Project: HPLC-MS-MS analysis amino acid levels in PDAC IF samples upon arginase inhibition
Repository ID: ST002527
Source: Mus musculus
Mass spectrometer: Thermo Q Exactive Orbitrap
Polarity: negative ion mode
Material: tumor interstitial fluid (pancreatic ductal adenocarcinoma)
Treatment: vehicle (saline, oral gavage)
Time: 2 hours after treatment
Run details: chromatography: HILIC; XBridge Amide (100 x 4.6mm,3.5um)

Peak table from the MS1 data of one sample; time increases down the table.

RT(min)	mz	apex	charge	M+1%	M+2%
13.67	87.009	5.0e5	-	-	-
13.67	114.936	4.0e4	-	-	-
13.67	96.966	1.5e4	-	-	-
13.72	103.040	4.6e5	-	-	-
13.72	141.013	4.8e4	-	-	-
13.72	130.092	2.1e4	-	-	-
13.72	294.961	1.7e4	-	-	-
13.75	418.018	1.5e4	-	-	-
13.82	88.994	8.4e4	-	-	-
13.82	142.999	2.5e4	-	-	-
13.82	417.214	1.8e4	-	-	-
13.82	130.060	1.8e4	-	-	-
13.82	89.417	1.8e4	-	-	-
13.82	88.635	1.6e4	-	-	-
13.85	89.048	9.4e4	-	-	-
13.85	89.015	7.7e4	-	-	-
13.85	396.984	1.7e4	-	-	-
13.90	89.034	8.3e4	-	-	-
13.90	96.960	1.9e4	-	-	-
13.90	360.715	1.5e4	-	-	-
13.92	89.002	1.0e5	-	-	-
13.92	135.030	5.9e4	-	-	-
13.92	114.936	3.7e4	-	-	-
13.92	88.989	1.8e4	-	-	-
13.92	96.966	1.5e4	-	-	-
13.95	89.055	9.9e4	-	-	-
13.95	268.779	8.5e4	-	-	-
13.95	125.900	6.2e4	-	-	-
13.95	155.008	2.0e4	-	-	-
13.95	175.953	2.0e4	-	-	-
13.95	332.952	1.9e4	-	-	-
13.95	362.715	1.7e4	-	-	-
13.97	75.009	4.3e5	-	-	-
13.97	92.035	1.5e5	-	-	-
13.97	272.776	2.4e4	-	-	-
13.97	258.957	2.4e4	-	-	-
13.97	121.014	2.2e4	-	-	-
13.97	105.960	1.5e4	-	-	-
13.97	254.015	1.5e4	-	-	-
14.00	89.022	2.1e5	-	-	-
14.00	114.936	3.9e4	-	-	-
14.00	130.060	2.3e4	-	-	-
14.00	130.082	1.7e4	-	-	-
14.02	101.024	7.4e5	-	-	-
14.02	121.031	6.9e4	-	-	-
14.02	156.984	3.1e4	-	-	-
14.02	141.009	2.2e4	-	-	-
14.02	290.905	2.0e4	-	-	-
14.02	311.169	1.6e4	-	-	-
14.02	277.181	1.6e4	-	-	-
14.05	92.035	1.6e5	-	-	-
14.05	89.047	1.1e5	-	-	-
14.05	121.014	2.2e4	-	-	-
14.05	135.945	1.8e4	-	-	-
14.08	271.228	1.5e4	-	-	-
14.10	89.034	5.5e4	-	-	-
14.10	272.883	2.1e4	-	-	-
14.10	86.025	1.5e4	-	-	-
14.13	279.997	2.3e4	-	-	-
14.13	155.008	2.1e4	-	-	-
14.13	207.051	1.9e4	-	-	-
14.15	60.020	2.3e4	-	-	-
14.15	130.092	2.0e4	-	-	-
14.15	371.006	1.8e4	-	-	-
14.15	289.908	1.7e4	-	-	-
14.15	108.045	1.6e4	-	-	-
14.15	219.007	1.6e4	-	-	-
14.15	417.213	1.5e4	-	-	-
14.18	119.017	6.6e5	-	-	-
14.18	89.056	1.1e5	-	-	-
14.18	158.995	2.4e4	-	-	-
14.18	167.983	1.7e4	-	-	-
14.20	76.970	2.2e4	-	-	-
14.23	140.986	3.0e4	-	-	-
14.23	141.024	2.2e4	-	-	-
14.23	223.095	1.6e4	-	-	-
14.23	119.041	1.5e4	-	-	-
14.25	89.022	2.4e5	-	-	-
14.25	121.031	7.5e4	-	-	-
14.25	141.012	4.6e4	-	-	-
14.28	89.001	9.7e4	-	-	-
14.30	89.037	4.6e4	-	-	-
14.30	135.030	4.5e4	-	-	-
14.33	75.009	4.5e5	-	-	-
14.33	61.020	3.7e4	-	-	-
14.35	101.024	7.5e5	-	-	-
14.35	92.035	1.7e5	-	-	-
14.35	185.046	1.6e4	-	-	-
14.35	213.004	1.5e4	-	-	-
14.35	159.030	1.5e4	-	-	-
14.38	89.034	7.5e4	-	-	-
14.38	220.083	1.5e4	-	-	-
14.40	89.015	6.2e4	-	-	-
14.40	115.021	1.5e4	-	-	-
14.43	88.993	1.0e5	-	-	-
14.43	209.030	1.8e4	-	-	-
14.48	75.009	5.1e5	-	-	-
14.48	125.900	6.0e4	-	-	-
14.50	173.046	1.9e4	-	-	-
14.53	89.034	6.6e4	-	-	-
14.56	88.994	8.4e4	-	-	-
14.56	154.997	1.9e4	-	-	-
14.56	236.916	1.7e4	-	-	-
14.58	125.900	6.4e4	-	-	-
14.58	329.959	1.7e4	-	-	-
14.58	348.023	1.7e4	-	-	-
14.58	166.051	1.6e4	-	-	-
14.61	89.002	1.2e5	-	-	-
14.61	270.779	7.2e4	-	-	-
14.61	89.015	6.1e4	-	-	-
14.61	114.936	4.3e4	-	-	-
14.63	142.998	2.4e4	-	-	-
14.66	60.020	3.3e4	-	-	-
14.66	61.020	3.1e4	-	-	-
14.68	360.715	2.0e4	-	-	-
14.68	373.003	1.7e4	-	-	-
14.68	135.945	1.6e4	-	-	-
14.71	121.031	9.1e4	-	-	-
14.71	146.966	8.8e4	-	-	-
14.71	90.031	1.9e4	-	-	-
14.73	124.040	4.7e5	-	-	-
14.73	89.022	2.7e5	-	-	-
14.73	92.035	2.1e5	-	-	-
14.73	141.025	2.2e4	-	-	-
14.73	105.960	1.7e4	-	-	-
14.76	119.017	6.9e5	-	-	-
14.76	417.213	1.7e4	-	-	-
